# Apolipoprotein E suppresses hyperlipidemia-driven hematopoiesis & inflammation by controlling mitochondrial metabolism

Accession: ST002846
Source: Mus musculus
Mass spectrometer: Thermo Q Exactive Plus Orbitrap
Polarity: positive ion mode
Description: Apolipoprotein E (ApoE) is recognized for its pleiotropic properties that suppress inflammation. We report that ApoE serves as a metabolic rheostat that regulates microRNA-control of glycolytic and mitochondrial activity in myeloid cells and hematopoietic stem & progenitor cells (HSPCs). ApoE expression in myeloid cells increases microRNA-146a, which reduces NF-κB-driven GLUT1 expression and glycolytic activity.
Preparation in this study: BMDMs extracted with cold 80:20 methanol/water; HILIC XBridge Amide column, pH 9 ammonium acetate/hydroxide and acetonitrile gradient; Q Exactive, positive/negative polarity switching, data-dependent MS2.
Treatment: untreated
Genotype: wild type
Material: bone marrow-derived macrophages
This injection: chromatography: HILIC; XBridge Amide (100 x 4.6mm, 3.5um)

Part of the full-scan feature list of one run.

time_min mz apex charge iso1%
4.52 332.242 7.4e4 - -
4.52 273.144 7.0e4 - -
4.52 330.191 6.5e4 - -
4.52 311.089 6.4e4 - -
4.54 144.982 1.8e6 1 4
4.54 130.086 9.5e5 1 8
4.54 208.918 4.4e5 - -
4.54 150.112 2.3e5 - -
4.54 123.084 1.5e5 - -
4.54 426.795 1.5e5 - -
4.54 281.078 1.4e5 - -
4.54 275.095 1.4e5 - -
4.54 308.116 1.2e5 - -
4.54 288.144 8.0e4 - -
4.54 136.097 7.2e4 - -
4.57 111.055 3.0e5 - -
4.57 279.093 1.2e5 - -
4.57 165.091 7.7e4 - -
4.60 175.096 9.2e4 - -
4.60 157.086 6.6e4 - -
4.63 165.113 1.5e5 - -
4.63 166.086 1.4e5 - -
4.63 213.112 1.3e5 - -
4.63 181.122 1.0e5 - -
4.63 256.118 8.9e4 - -
4.63 212.128 7.9e4 - -
4.63 126.077 6.6e4 - -
4.66 201.112 8.7e5 - -
4.66 224.892 6.3e5 - -
4.66 213.148 5.4e5 - -
4.66 155.070 3.3e5 - -
4.66 228.196 2.5e5 - -
4.66 189.058 2.5e5 - -
4.66 195.137 2.2e5 - -
4.66 269.115 2.0e5 - -
4.66 227.128 1.8e5 - -
4.66 158.081 1.7e5 - -
4.66 260.160 1.7e5 - -
4.66 293.896 1.6e5 - -
4.66 190.957 1.6e5 - -
4.66 280.121 1.3e5 - -
4.66 232.118 1.2e5 - -
4.66 248.185 1.2e5 - -
4.66 296.116 1.1e5 - -
4.66 207.138 9.4e4 - -
4.66 314.171 9.2e4 - -
4.66 198.112 9.0e4 - -
4.66 787.601 7.2e4 - -
4.69 139.915 1.7e6 - -
4.69 123.941 1.0e6 - -
4.69 172.097 8.5e5 - -
4.69 146.980 7.2e5 - -
4.69 309.870 3.6e5 - -
4.69 276.180 2.6e5 - -
4.69 183.102 2.4e5 - -
4.69 231.159 2.0e5 - -
4.69 364.142 1.9e5 - -
4.69 120.056 1.5e5 - -
4.69 159.076 1.4e5 - -
4.69 226.107 1.1e5 - -
4.69 259.154 1.1e5 - -
4.69 141.055 9.9e4 - -
4.69 141.091 8.7e4 - -
4.69 189.123 8.1e4 - -
4.69 127.075 7.8e4 - -
4.69 301.164 7.0e4 - -
4.69 306.137 6.9e4 - -
4.71 202.107 1.7e5 - -
4.71 96.064 1.3e5 - -
4.71 257.174 1.2e5 - -
4.71 200.092 9.9e4 - -
4.71 324.147 9.4e4 - -
4.71 139.050 8.3e4 - -
4.71 119.090 7.0e4 - -
4.74 239.164 1.9e5 - -
4.74 262.128 1.5e5 - -
4.74 198.149 1.2e5 - -
4.74 381.168 1.1e5 - -
4.74 297.110 1.0e5 - -
4.77 243.134 5.3e5 - -
4.77 310.131 4.3e5 - -
4.77 216.159 2.6e5 - -
4.77 768.586 2.3e5 - -
4.77 367.132 2.3e5 - -
4.77 355.063 1.7e5 - -
4.77 169.086 1.2e5 - -
4.77 293.105 1.1e5 - -
4.77 293.190 1.0e5 - -
4.77 511.772 1.0e5 - -
4.77 725.529 9.0e4 - -
4.77 374.363 8.8e4 - -
4.77 207.124 8.1e4 - -
4.77 110.071 8.0e4 - -
4.77 299.184 7.5e4 - -
4.77 122.071 6.9e4 - -
4.77 325.141 6.4e4 - -
4.80 131.118 6.8e5 - -
4.80 795.607 1.1e5 - -
4.80 315.180 9.3e4 - -
4.80 230.248 8.6e4 - -
